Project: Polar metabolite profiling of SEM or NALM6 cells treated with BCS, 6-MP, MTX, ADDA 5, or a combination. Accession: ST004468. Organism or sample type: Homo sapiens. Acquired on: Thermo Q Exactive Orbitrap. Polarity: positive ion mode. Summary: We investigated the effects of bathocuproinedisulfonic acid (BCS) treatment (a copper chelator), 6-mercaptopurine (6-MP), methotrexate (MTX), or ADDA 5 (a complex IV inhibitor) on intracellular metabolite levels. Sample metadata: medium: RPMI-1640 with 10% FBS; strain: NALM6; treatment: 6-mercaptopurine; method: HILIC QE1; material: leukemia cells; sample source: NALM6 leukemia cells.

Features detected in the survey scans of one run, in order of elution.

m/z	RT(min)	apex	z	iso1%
128.070	3.32	2.2e5	-	-
242.066	3.32	2.1e5	-	-
268.092	3.32	2.1e5	-	-
403.118	3.32	2.0e5	-	-
474.008	3.32	1.9e5	-	-
178.049	3.32	1.9e5	-	-
209.055	3.32	1.7e5	-	-
283.092	3.32	1.6e5	-	-
162.102	3.32	1.3e5	-	-
134.060	3.32	8.9e4	-	-
115.039	3.35	4.2e5	-	-
245.095	3.35	2.7e5	-	-
337.048	3.35	2.1e5	-	-
123.447	3.35	1.5e5	-	-
124.050	3.37	6.0e5	-	-
113.066	3.37	2.4e5	-	-
132.102	3.37	9.8e4	-	-
124.096	3.40	4.5e5	-	-
243.061	3.40	3.7e5	-	-
114.068	3.40	2.8e5	-	-
97.076	3.40	2.0e5	-	-
181.990	3.40	2.0e5	-	-
398.976	3.40	1.7e5	-	-
172.079	3.40	1.6e5	-	-
255.060	3.40	1.5e5	-	-
569.009	3.40	1.4e5	-	-
116.070	3.40	1.3e5	-	-
197.055	3.40	1.1e5	-	-
362.973	3.43	6.4e5	-	-
406.015	3.43	6.4e5	-	-
455.032	3.43	5.5e5	-	-
379.975	3.43	3.9e5	-	-
242.030	3.43	3.3e5	-	-
211.053	3.43	3.1e5	-	-
113.075	3.43	2.5e5	-	-
199.983	3.43	2.2e5	-	-
221.121	3.43	2.0e5	-	-
150.102	3.43	1.7e5	-	-
278.113	3.43	1.6e5	-	-
454.053	3.43	1.5e5	-	-
396.960	3.43	1.5e5	-	-
159.076	3.43	1.5e5	-	-
129.065	3.43	1.4e5	-	-
109.063	3.43	1.2e5	-	-
719.575	3.43	1.2e5	-	-
169.014	3.43	9.9e4	-	-
200.183	3.43	9.1e4	-	-
332.330	3.45	4.3e5	1	28
266.065	3.45	3.1e5	-	-
233.112	3.45	1.9e5	-	-
181.108	3.45	1.6e5	-	-
158.081	3.45	1.5e5	-	-
338.097	3.45	1.1e5	-	-
215.139	3.45	1.0e5	-	-
109.076	3.48	2.9e5	-	-
259.128	3.48	1.5e5	-	-
172.133	3.48	8.8e4	-	-
271.092	3.51	7.0e5	-	-
131.034	3.51	6.2e5	-	-
299.123	3.51	2.6e5	-	-
98.047	3.51	2.1e5	-	-
228.232	3.51	1.0e5	-	-
420.955	3.51	7.9e4	-	-
410.940	3.53	5.0e5	-	-
218.138	3.53	3.7e5	-	-
816.929	3.53	3.2e5	-	-
324.017	3.53	2.0e5	-	-
419.964	3.53	1.8e5	-	-
234.148	3.53	1.0e5	-	-
295.092	3.53	1.0e5	-	-
285.053	3.56	5.8e5	-	-
229.081	3.56	4.4e5	-	-
188.091	3.56	3.2e5	-	-
288.107	3.56	1.5e5	-	-
440.054	3.56	1.4e5	-	-
342.027	3.56	1.3e5	-	-
349.978	3.56	1.1e5	-	-
351.010	3.59	3.6e5	1	33
156.011	3.59	2.8e5	-	-
257.090	3.59	2.5e5	-	-
153.042	3.59	2.2e5	-	-
257.058	3.59	1.4e5	-	-
102.066	3.59	1.2e5	-	-
241.063	3.61	6.2e5	-	-
362.973	3.61	5.4e5	-	-
612.999	3.61	5.1e5	-	-
140.034	3.61	4.8e5	-	-
382.999	3.61	4.7e5	-	-
154.049	3.61	4.6e5	-	-
200.001	3.61	4.3e5	-	-
434.934	3.61	4.3e5	-	-
566.994	3.61	2.9e5	-	-
429.016	3.61	2.8e5	-	-
202.016	3.61	2.8e5	-	-
430.000	3.61	2.7e5	-	-
398.010	3.61	2.4e5	-	-
140.016	3.61	2.4e5	-	-
230.065	3.61	2.1e5	-	-
565.997	3.61	1.9e5	-	-
76.039	3.61	1.6e5	-	-
